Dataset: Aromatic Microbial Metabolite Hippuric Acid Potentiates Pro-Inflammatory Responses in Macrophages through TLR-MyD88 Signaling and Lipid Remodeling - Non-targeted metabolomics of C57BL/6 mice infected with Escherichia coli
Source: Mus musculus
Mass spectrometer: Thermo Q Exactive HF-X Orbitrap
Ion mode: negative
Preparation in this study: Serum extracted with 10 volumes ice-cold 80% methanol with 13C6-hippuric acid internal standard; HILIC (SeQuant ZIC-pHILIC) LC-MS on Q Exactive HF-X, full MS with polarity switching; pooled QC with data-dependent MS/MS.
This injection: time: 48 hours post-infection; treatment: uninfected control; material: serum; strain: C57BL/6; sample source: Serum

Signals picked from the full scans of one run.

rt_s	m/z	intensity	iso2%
970	191.950	5.2e5	-
970	376.907	5.2e5	-
970	294.862	4.1e5	-
970	228.921	3.7e5	-
970	404.870	3.3e5	-
970	227.927	3.0e5	-
970	845.725	2.8e5	-
970	427.852	2.6e5	-
971	202.953	4.0e6	-
971	446.846	3.1e6	-
971	296.908	2.4e6	-
971	164.964	2.2e6	-
971	188.944	1.2e6	-
971	567.802	1.1e6	-
971	122.970	9.3e5	-
971	356.375	6.4e5	-
971	386.859	6.2e5	-
971	144.979	4.7e5	-
971	228.905	3.8e5	-
971	162.971	3.6e5	-
971	228.911	3.4e5	-
971	162.967	3.0e5	-
971	799.727	2.8e5	-
972	156.946	2.2e6	-
972	587.798	1.7e6	-
972	640.781	1.3e6	-
972	693.763	8.4e5	-
972	726.749	7.1e5	-
972	394.365	5.9e5	-
972	779.731	5.1e5	-
972	342.883	4.4e5	-
972	144.972	3.6e5	-
973	620.784	1.6e6	-
973	461.837	1.2e6	-
973	621.286	3.1e5	-
973	100.994	2.4e5	-
974	375.869	3.9e6	-
974	160.949	3.7e6	-
974	376.371	5.4e5	-
974	534.816	4.1e5	-
974	662.776	3.5e5	-
975	522.806	3.0e6	-
975	628.771	2.3e6	-
975	562.799	1.9e6	-
975	500.825	1.1e6	-
975	673.767	1.1e6	-
975	840.700	8.3e5	-
975	302.891	7.8e5	-
975	734.736	7.0e5	-
975	434.837	6.8e5	-
975	409.357	6.6e5	-
975	401.851	5.8e5	-
975	487.819	4.4e5	-
975	394.860	3.5e5	-
975	593.784	3.4e5	-
975	754.734	2.6e5	-
976	284.898	9.8e5	-
976	454.833	5.7e5	-
976	575.789	5.3e5	-
976	595.785	4.9e5	-
976	372.878	4.6e5	-
976	648.768	3.4e5	-
976	681.754	2.9e5	-
976	180.958	2.4e5	-
978	72.970	1.4e6	-
978	363.860	1.0e6	-
978	383.856	7.7e5	-
978	222.924	6.3e5	-
978	380.852	6.0e5	-
978	469.824	5.6e5	-
978	381.855	4.6e5	-
978	552.788	4.4e5	-
978	328.888	4.4e5	-
978	516.798	3.6e5	-
978	442.823	3.3e5	-
978	701.750	2.9e5	-
978	689.740	2.4e5	-
979	288.896	1.5e6	-
979	446.823	4.7e5	-
979	180.932	4.3e5	-
979	409.838	3.0e5	-
979	603.772	2.9e5	-
979	750.710	2.7e5	-
979	314.880	2.5e5	-
979	636.758	2.3e5	-
980	432.816	2.7e6	11
980	86.975	2.0e6	-
980	472.809	1.2e6	-
980	424.829	7.5e5	-
980	538.781	7.4e5	-
980	644.745	5.7e5	-
980	266.914	4.3e5	-
980	578.773	3.8e5	-
980	368.842	3.5e5	-
980	477.811	2.7e5	-
981	326.852	4.5e6	-
981	219.175	3.8e6	-
981	366.844	2.9e6	-
981	274.887	1.2e6	-
981	161.957	9.8e5	-
981	156.952	9.8e5	-
981	78.959	9.7e5	-
981	328.850	6.6e5	-
981	340.859	6.1e5	-
981	554.755	4.7e5	-
981	371.847	4.2e5	-
981	388.852	2.6e5	-
981	391.843	2.4e5	-
982	93.035	3.6e6	-
982	138.020	2.9e6	-
982	200.942	2.2e6	-
982	244.932	7.1e5	-
982	296.895	4.0e5	-
982	252.905	2.6e5	-
982	450.788	2.5e5	-
982	462.797	2.4e5	-
983	154.915	1.6e6	-
983	234.895	1.3e6	-
983	448.790	1.1e6	-
983	304.870	6.8e5	-
983	488.783	4.5e5	-
983	282.888	3.3e5	-
983	396.825	3.1e5	-
983	570.729	2.7e5	-
983	440.803	2.7e5	-
984	342.826	1.6e6	18
984	382.818	1.2e6	-
984	194.908	4.2e5	-
984	504.757	3.0e5	-
984	183.965	2.6e5	-
985	464.764	7.0e5	-
985	141.974	3.2e5	-
987	276.854	1.9e6	-
987	118.958	1.7e6	-
987	87.045	1.3e6	-
987	356.833	3.3e5	-
987	177.931	2.9e5	-
987	586.703	2.3e5	-
988	95.986	3.1e6	-
988	154.915	2.3e6	-
988	260.906	8.2e5	-
988	398.792	6.9e5	-
988	320.844	5.5e5	-
988	278.852	3.9e5	-
988	312.869	3.5e5	-
988	412.800	3.2e5	-
989	72.970	4.3e6	-
989	236.861	3.6e6	19
989	198.905	2.9e6	12
989	157.123	2.1e6	-
989	480.738	4.9e5	-
989	216.916	4.6e5	-
989	298.862	2.3e5	-
990	358.800	9.1e5	-
990	290.861	5.6e5	-
990	292.828	4.9e5	-
990	414.766	4.5e5	-
990	336.818	3.7e5	-
990	74.968	3.5e5	-
990	119.002	3.4e5	-
990	372.807	3.1e5	-
990	360.798	2.6e5	-
991	250.869	6.6e5	-
991	174.952	3.3e5	-
991	374.773	3.0e5	-
991	496.712	2.7e5	-
991	494.746	2.4e5	-
991	306.835	2.4e5	-
995	76.970	3.2e5	-
996	138.020	2.8e6	-
998	93.035	3.4e6	-
998	174.952	3.4e5	-
998	174.960	3.1e5	-
999	204.913	8.9e5	-
999	448.815	3.7e5	-
999	470.797	3.1e5	-
1001	138.020	2.8e6	-
1001	116.929	7.3e5	-
1001	174.952	3.6e5	-
1002	157.123	1.9e6	-
1002	89.024	5.9e5	-
1002	191.020	4.5e5	-
1002	340.859	3.0e5	-
1004	432.841	6.4e5	-
1004	410.859	5.0e5	-
1004	454.823	3.3e5	-
1007	188.939	2.8e5	-
1008	138.020	2.8e6	-
1008	86.975	1.9e6	-
1008	78.959	1.0e6	-
1008	116.929	9.6e5	-
1008	258.913	8.9e5	-
1008	324.885	2.4e5	-
1009	219.176	3.6e6	-
1009	93.035	3.5e6	-
1009	121.029	1.8e6	-
1009	171.139	8.0e5	-
1009	194.906	7.8e5	-
1009	174.952	4.6e5	-
1009	162.960	4.5e5	-
